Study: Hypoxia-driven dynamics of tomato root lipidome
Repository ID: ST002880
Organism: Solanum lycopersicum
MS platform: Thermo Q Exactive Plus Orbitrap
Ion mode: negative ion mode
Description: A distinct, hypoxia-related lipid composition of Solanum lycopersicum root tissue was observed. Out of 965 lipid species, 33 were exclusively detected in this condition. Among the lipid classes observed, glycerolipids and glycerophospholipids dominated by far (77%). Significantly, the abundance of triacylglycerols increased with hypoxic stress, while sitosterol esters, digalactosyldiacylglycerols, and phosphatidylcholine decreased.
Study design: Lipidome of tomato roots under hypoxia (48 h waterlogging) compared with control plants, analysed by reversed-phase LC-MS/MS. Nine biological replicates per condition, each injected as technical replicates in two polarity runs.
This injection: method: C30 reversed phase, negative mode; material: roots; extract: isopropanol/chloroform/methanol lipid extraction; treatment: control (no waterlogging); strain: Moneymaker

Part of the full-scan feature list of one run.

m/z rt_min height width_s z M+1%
794.4964 11.14 1.9e5 13 1 48
623.4532 11.14 6.7e4 14 1 46
594.4355 11.14 6.6e4 8 - -
652.4566 11.17 2.5e5 13 1 35
146.9224 11.20 3.0e5 75 1 11
776.5536 11.20 2.8e5 19 1 47
819.5028 11.20 1.5e5 6 1 61
945.2032 11.20 1.0e5 6 1 66
239.0594 11.22 4.5e5 8 - -
313.0786 11.22 2.0e5 9 - -
165.0399 11.22 1.5e5 8 - -
223.0279 11.22 1.4e5 8 - -
240.0587 11.22 5.4e4 9 - -
113.0233 11.25 1.5e5 8 - -
765.5295 11.27 6.1e4 4 - -
710.4770 11.29 1.2e5 20 1 40
112.9978 11.32 6.3e4 6 - -
973.4750 11.36 9.1e4 15 1 72
764.5268 11.38 1.1e5 7 - -
972.4762 11.38 5.4e4 14 - -
636.4250 11.39 6.6e4 15 1 51
887.5141 11.44 3.4e5 13 1 51
933.5043 11.46 2.8e5 8 1 55
112.9800 11.51 1.2e5 12 - -
798.5295 11.51 1.1e5 8 - -
789.5155 11.51 9.5e4 8 1 64
739.4563 11.51 8.9e4 14 1 38
115.9148 11.53 5.8e4 14 - -
117.9177 11.56 3.4e5 9 - -
158.9674 11.56 8.3e4 17 - -
770.4982 11.56 7.7e4 7 - -
159.0384 11.56 6.8e4 14 - -
756.4825 11.58 4.8e5 10 1 43
145.9301 11.58 2.7e5 37 - -
200.8582 11.58 2.4e5 14 - -
226.9781 11.58 1.8e5 11 - -
342.8550 11.58 1.6e5 10 - -
112.9804 11.58 1.5e5 21 - -
341.8574 11.58 1.3e5 11 - -
303.8985 11.58 1.2e5 14 1 22
259.9008 11.58 1.1e5 11 - -
710.4771 11.58 9.8e4 29 - -
112.9978 11.58 7.7e4 16 - -
336.8559 11.58 7.6e4 11 - -
201.8584 11.58 7.3e4 10 - -
160.9344 11.58 6.4e4 17 - -
112.9908 11.58 5.3e4 12 - -
340.8597 11.58 5.1e4 16 - -
333.8560 11.58 5.1e4 11 - -
142.9278 11.61 3.8e5 37 - -
112.9449 11.61 1.5e5 16 - -
114.9885 11.61 1.3e5 20 - -
199.8504 11.61 1.2e5 12 - -
782.4981 11.61 1.2e5 10 1 46
838.5249 11.61 1.1e5 8 1 58
115.8785 11.61 7.8e4 13 - -
158.9090 11.61 7.5e4 13 - -
180.9726 11.61 6.5e4 14 - -
407.1686 11.61 6.5e4 16 - -
343.8529 11.61 6.4e4 11 - -
655.4349 11.61 5.4e4 20 - -
819.5015 11.64 2.9e5 8 1 41
812.5454 11.64 2.3e5 19 - -
643.1785 11.64 1.6e5 16 1 56
597.1890 11.64 1.5e5 15 - -
112.9884 11.64 1.5e5 15 - -
437.2057 11.64 1.1e5 18 - -
213.9103 11.64 1.0e5 18 - -
765.5166 11.64 1.0e5 11 1 67
740.5255 11.64 7.4e4 15 1 72
551.1990 11.64 6.3e4 13 1 41
113.0229 11.72 2.0e5 23 - -
193.9307 11.72 6.1e4 18 - -
369.3375 11.75 3.2e5 13 1 27
791.5318 11.75 2.3e5 7 1 39
813.5482 11.75 1.2e5 16 - -
146.9224 11.77 2.9e5 28 - -
112.9461 11.77 9.2e4 18 - -
698.4771 11.80 4.9e5 15 1 41
721.4822 11.80 9.4e4 15 1 55
885.4223 11.83 1.4e5 17 1 57
884.4222 11.83 6.9e4 15 - -
804.4807 11.83 5.0e4 15 1 62
340.2364 11.85 2.6e5 48 1 15
836.4175 11.85 8.7e4 13 1 59
294.1794 11.87 6.4e4 51 - -
731.4876 11.89 1.5e5 32 1 42
479.3742 11.89 6.7e4 10 1 35
158.9108 11.89 6.0e4 16 - -
115.8798 11.89 5.4e4 18 - -
769.5029 11.91 4.9e5 8 1 48
383.2594 11.91 3.0e5 38 1 27
829.5128 11.91 1.2e5 15 1 44
158.9673 11.91 9.9e4 15 - -
112.9977 11.91 5.9e4 16 - -
843.4124 11.94 7.3e4 12 - -
740.4871 11.97 4.2e5 12 1 42
159.0404 11.97 1.1e5 27 - -
158.9800 11.97 9.1e4 17 - -
128.9272 11.97 8.5e4 12 - -
159.9816 11.99 5.9e4 11 - -
158.9813 12.02 1.3e5 26 - -
158.9094 12.02 1.2e5 25 - -
483.1958 12.02 1.1e5 20 1 32
146.9217 12.04 3.0e5 24 - -
754.5033 12.04 2.4e5 14 1 39
144.9586 12.04 6.8e4 20 - -
158.9678 12.07 1.4e5 37 - -
748.5141 12.10 2.9e5 16 1 44
870.5257 12.10 1.8e5 17 1 62
812.4622 12.10 6.2e4 17 - -
790.5687 12.10 5.8e4 16 - -
848.4395 12.10 5.4e4 14 1 30
858.4680 12.12 2.3e5 16 1 65
776.5363 12.12 1.6e5 18 - -
815.4610 12.12 1.1e5 14 1 62
134.9265 12.12 6.5e4 35 - -
100.9245 12.15 3.0e5 45 - -
112.9896 12.15 8.3e4 37 - -
783.5991 12.15 6.5e4 12 1 38
102.9305 12.17 1.5e5 27 - -
437.2058 12.17 1.2e5 19 1 20
353.2124 12.17 7.8e4 87 - -
115.9249 12.17 5.3e4 18 - -
597.1888 12.20 2.1e5 19 1 41
112.9456 12.20 1.5e5 13 - -
728.4821 12.20 6.9e4 22 - -
407.1689 12.20 6.6e4 19 - -
152.0342 12.20 5.8e4 59 - -
724.4929 12.23 3.5e5 10 1 52
118.9255 12.23 2.7e5 34 - -
130.9277 12.23 2.6e5 48 - -
128.9273 12.23 1.1e5 25 - -
160.8916 12.23 1.1e5 22 - -
115.9149 12.23 1.1e5 8 - -
160.9901 12.23 1.0e5 18 - -
115.8798 12.23 8.9e4 11 - -
583.1365 12.23 7.3e4 18 - -
146.9379 12.23 6.6e4 30 - -
144.9160 12.23 6.5e4 18 - -
629.1267 12.23 6.2e4 25 1 52
116.9229 12.23 5.2e4 19 - -
113.0229 12.25 2.2e5 24 - -
162.8924 12.25 1.8e5 20 1 13
112.9800 12.25 1.6e5 16 - -
173.9253 12.25 1.6e5 21 - -
115.9605 12.25 1.0e5 32 - -
343.8527 12.25 6.3e4 16 - -
116.9676 12.25 5.5e4 25 - -
156.8938 12.28 1.2e5 18 - -
160.9344 12.28 1.0e5 16 - -
115.9151 12.28 1.0e5 36 - -
795.5284 12.28 9.9e4 13 - -
180.9726 12.28 9.9e4 19 - -
334.8548 12.28 9.7e4 13 - -
206.9722 12.28 9.7e4 24 - -
210.9160 12.28 8.8e4 13 - -
119.9230 12.28 8.2e4 16 - -
190.9205 12.28 7.9e4 19 - -
330.8569 12.28 7.4e4 13 - -
144.9586 12.28 7.2e4 18 - -
335.8562 12.28 6.9e4 13 - -
161.8930 12.28 6.7e4 24 - -
192.8897 12.28 6.5e4 28 - -
228.9055 12.28 5.8e4 15 - -
158.9898 12.28 5.7e4 30 - -
200.8507 12.28 5.4e4 13 - -
142.9279 12.31 4.9e5 22 - -
114.9327 12.31 4.8e5 34 - -
796.5126 12.31 4.3e5 10 1 49
145.9301 12.31 4.2e5 19 - -
226.9781 12.31 3.6e5 13 - -
259.9007 12.31 2.5e5 13 - -
303.8985 12.31 2.4e5 13 1 21
131.9144 12.31 2.4e5 34 - -
160.9174 12.31 2.0e5 19 - -
134.9206 12.31 1.9e5 19 - -
118.9351 12.31 1.4e5 33 - -
201.8584 12.31 1.4e5 13 - -
336.8557 12.31 1.3e5 13 - -
159.8929 12.31 1.2e5 22 - -
158.9814 12.31 1.2e5 13 - -
256.9063 12.31 1.1e5 13 - -
127.0388 12.31 9.4e4 41 - -
206.8827 12.31 8.9e4 18 - -
159.0382 12.31 7.8e4 19 - -
257.9085 12.31 7.3e4 16 - -
417.8760 12.31 6.9e4 8 - -
260.8992 12.31 6.5e4 14 - -
158.8921 12.31 5.8e4 17 - -
754.5399 12.31 5.7e4 16 1 49
784.5132 12.31 5.4e4 13 1 47
332.8268 12.31 5.4e4 11 - -
332.8553 12.31 5.2e4 13 - -
505.4266 12.31 5.1e4 13 - -
134.8934 12.33 4.6e5 37 - -
698.4769 12.33 4.5e5 27 1 44
770.4981 12.33 2.5e5 11 1 39
199.8504 12.33 2.4e5 13 - -
342.8551 12.33 2.0e5 16 - -
